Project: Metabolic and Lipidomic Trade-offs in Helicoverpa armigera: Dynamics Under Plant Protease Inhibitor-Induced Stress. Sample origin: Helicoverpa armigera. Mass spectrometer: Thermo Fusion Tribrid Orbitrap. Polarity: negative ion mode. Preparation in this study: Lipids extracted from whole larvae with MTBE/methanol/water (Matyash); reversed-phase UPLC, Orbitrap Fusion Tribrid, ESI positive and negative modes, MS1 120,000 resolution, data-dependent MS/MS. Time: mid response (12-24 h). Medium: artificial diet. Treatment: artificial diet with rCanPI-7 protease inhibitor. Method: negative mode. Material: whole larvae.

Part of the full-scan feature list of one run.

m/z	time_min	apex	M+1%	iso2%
845.481	9.96	9.8e3	-	-
944.552	10.00	1.9e4	54	-
597.500	10.00	1.4e4	-	-
661.494	10.00	1.3e4	-	-
764.522	10.00	1.1e4	-	-
757.503	10.00	1.0e4	-	-
1022.491	10.00	9.1e3	-	-
709.483	10.03	8.6e4	-	-
1096.496	10.03	7.5e4	57	18
855.510	10.03	7.2e4	48	-
882.505	10.03	6.4e4	49	32
950.492	10.03	4.2e4	47	30
568.458	10.03	2.7e4	-	-
660.462	10.03	2.4e4	-	-
709.507	10.03	2.1e4	-	-
1189.757	10.03	2.0e4	79	-
1086.467	10.03	1.3e4	53	-
777.494	10.03	1.1e4	-	-
626.538	10.03	9.9e3	-	-
909.524	10.03	9.8e3	-	-
679.517	10.06	5.6e4	43	-
1164.483	10.06	4.0e4	56	22
820.573	10.06	3.6e4	41	-
1018.481	10.06	2.7e4	54	39
669.452	10.06	2.2e4	-	-
741.481	10.06	2.2e4	45	-
653.501	10.06	2.0e4	57	-
991.486	10.06	1.2e4	75	-
1059.474	10.06	9.2e3	-	-
724.494	10.09	7.4e4	43	-
687.445	10.09	4.1e4	33	-
846.588	10.09	4.0e4	48	-
969.495	10.09	3.0e4	48	-
587.446	10.09	2.8e4	-	-
951.523	10.09	2.7e4	55	-
675.533	10.09	2.7e4	45	-
766.466	10.09	2.0e4	-	-
755.432	10.09	1.3e4	50	-
652.457	10.09	1.2e4	-	-
1037.482	10.09	1.2e4	-	-
695.467	10.12	7.2e4	46	-
881.479	10.12	6.2e4	40	-
754.465	10.12	4.7e4	42	-
949.466	10.12	3.7e4	-	-
749.546	10.12	3.2e4	39	-
597.384	10.12	2.1e4	-	-
1017.454	10.12	2.0e4	33	-
731.520	10.12	1.9e4	-	-
535.438	10.12	1.8e4	36	-
803.463	10.12	1.5e4	-	-
636.447	10.12	1.1e4	-	-
388.118	10.12	1.0e4	-	-
1019.511	10.12	1.0e4	-	-
829.534	10.15	7.2e4	44	-
633.500	10.15	6.5e4	40	-
781.448	10.15	6.1e4	42	-
742.504	10.15	4.7e4	44	-
897.521	10.15	3.7e4	42	-
577.458	10.15	3.1e4	34	-
880.534	10.15	3.0e4	47	-
577.464	10.15	2.4e4	-	-
577.511	10.15	2.3e4	-	-
889.531	10.15	2.2e4	62	-
1131.486	10.15	2.2e4	58	-
1191.772	10.15	1.9e4	61	-
917.495	10.15	1.7e4	-	-
900.561	10.15	1.6e4	48	-
667.472	10.15	1.5e4	62	-
703.432	10.15	1.4e4	-	-
948.521	10.15	1.3e4	49	-
577.450	10.15	1.3e4	-	-
859.579	10.15	1.2e4	-	-
859.486	10.15	1.1e4	-	-
763.455	10.15	1.0e4	-	-
662.463	10.15	9.6e3	-	-
995.510	10.18	6.5e4	57	18
1063.498	10.18	3.9e4	52	21
839.507	10.18	3.1e4	47	-
849.436	10.18	2.5e4	47	-
561.453	10.18	1.9e4	-	-
811.515	10.18	1.8e4	-	-
822.453	10.18	1.8e4	-	-
689.514	10.18	1.7e4	-	-
792.481	10.18	1.4e4	-	-
886.554	10.18	1.3e4	-	-
437.325	10.18	1.3e4	-	-
965.509	10.18	1.2e4	-	-
751.517	10.18	1.2e4	-	-
845.540	10.18	1.1e4	-	-
894.516	10.18	9.8e3	-	-
265.148	10.18	8.9e3	-	-
742.540	10.21	7.7e4	54	-
756.520	10.21	5.5e4	28	-
528.464	10.21	2.0e4	32	-
827.532	10.21	2.0e4	-	-
907.495	10.21	1.5e4	-	-
383.354	10.21	1.3e4	-	-
510.882	10.21	1.3e4	-	-
917.423	10.21	1.1e4	62	-
694.491	10.21	1.1e4	-	-
